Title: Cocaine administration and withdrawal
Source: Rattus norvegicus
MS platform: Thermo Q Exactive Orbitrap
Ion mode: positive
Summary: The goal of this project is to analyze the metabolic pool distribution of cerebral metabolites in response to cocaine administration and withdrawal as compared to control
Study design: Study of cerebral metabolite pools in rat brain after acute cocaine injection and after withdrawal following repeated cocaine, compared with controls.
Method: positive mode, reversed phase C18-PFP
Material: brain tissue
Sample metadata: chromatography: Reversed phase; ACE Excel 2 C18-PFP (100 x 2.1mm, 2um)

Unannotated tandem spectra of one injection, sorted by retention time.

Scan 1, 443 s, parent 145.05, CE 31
strong (>30%): 85.10 127.06
medium (5-30%): 86.11 99.11
weak (<5%): 98.22 101.97 103.11 126.18

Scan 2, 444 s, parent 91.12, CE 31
strong (>30%): 73.11
medium (5-30%): 72.16
weak (<5%): 74.96

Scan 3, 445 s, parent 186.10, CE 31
strong (>30%): 110.08 167.11 169.06 170.02
medium (5-30%): 77.07 95.11 104.08 120.07 123.25 139.15 140.10 142.96 150.94 157.03 158.14 168.18
weak (<5%): 100.14 111.17 125.17 126.16 138.14 141.05 144.14 149.08 153.07

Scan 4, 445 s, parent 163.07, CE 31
strong (>30%): 107.04 131.96 145.07
medium (5-30%): 89.18 101.14 117.07 118.01 119.01 131.04 133.90 135.15 143.98 145.99 147.07
weak (<5%): 103.12 105.10 116.30 121.21 127.14 129.92 136.09

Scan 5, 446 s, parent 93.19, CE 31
strong (>30%): 75.12
medium (5-30%): 57.21

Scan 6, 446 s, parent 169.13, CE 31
strong (>30%): 141.14 151.10
medium (5-30%): 107.18 109.11 123.15 140.18 150.40 152.12
weak (<5%): 122.34 124.18 125.26 126.10 127.16

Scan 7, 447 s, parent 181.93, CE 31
strong (>30%): 133.15 134.13 135.12
medium (5-30%): 154.10 163.13 164.02
weak (<5%): 136.20 149.02 153.13 162.00 165.17

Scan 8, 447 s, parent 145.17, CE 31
strong (>30%): 85.12 127.04
medium (5-30%): 86.11 99.10
weak (<5%): 103.18

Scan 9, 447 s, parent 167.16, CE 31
strong (>30%): 120.11 121.11 138.14 139.12 149.10
medium (5-30%): 105.03 107.18 122.17 123.15 124.15 125.17 130.15 134.95 136.06 140.19 148.17 150.18
weak (<5%): 81.27 83.20 95.12 97.16 98.09 108.18 109.17 110.43 111.11 112.16 116.15 119.20 126.15 130.99 134.00 136.92

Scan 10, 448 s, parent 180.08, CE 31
strong (>30%): 133.15 134.13 150.92 152.08 162.13 163.06
medium (5-30%): 132.10 135.20 145.11 147.08 161.25
weak (<5%): 105.00 108.25 112.19 121.19 123.30 125.21 136.10 137.21 138.15 144.22 148.00 153.11 165.19 180.17

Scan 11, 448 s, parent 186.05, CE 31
strong (>30%): 110.18 167.09 169.06 169.98
medium (5-30%): 77.06 95.12 104.15 120.08 123.18 126.13 139.14 140.20 142.92 151.07 157.15 158.13 168.17
weak (<5%): 100.10 111.22 114.13 125.11 138.05 141.13 144.14 149.12 150.07 153.06 154.12

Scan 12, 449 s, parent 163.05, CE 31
strong (>30%): 107.10 131.94 145.05
medium (5-30%): 89.09 101.10 117.06 117.99 119.06 131.01 133.90 135.05 144.00 145.98 147.07
weak (<5%): 102.16 103.21 105.00 116.10 121.14 127.03 129.93 136.05 149.22

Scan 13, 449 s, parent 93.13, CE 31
strong (>30%): 75.08
medium (5-30%): 57.17

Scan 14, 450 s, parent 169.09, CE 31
strong (>30%): 141.10 151.09
medium (5-30%): 107.11 109.19 123.13 140.09 150.10 152.08
weak (<5%): 122.08 124.06 126.16
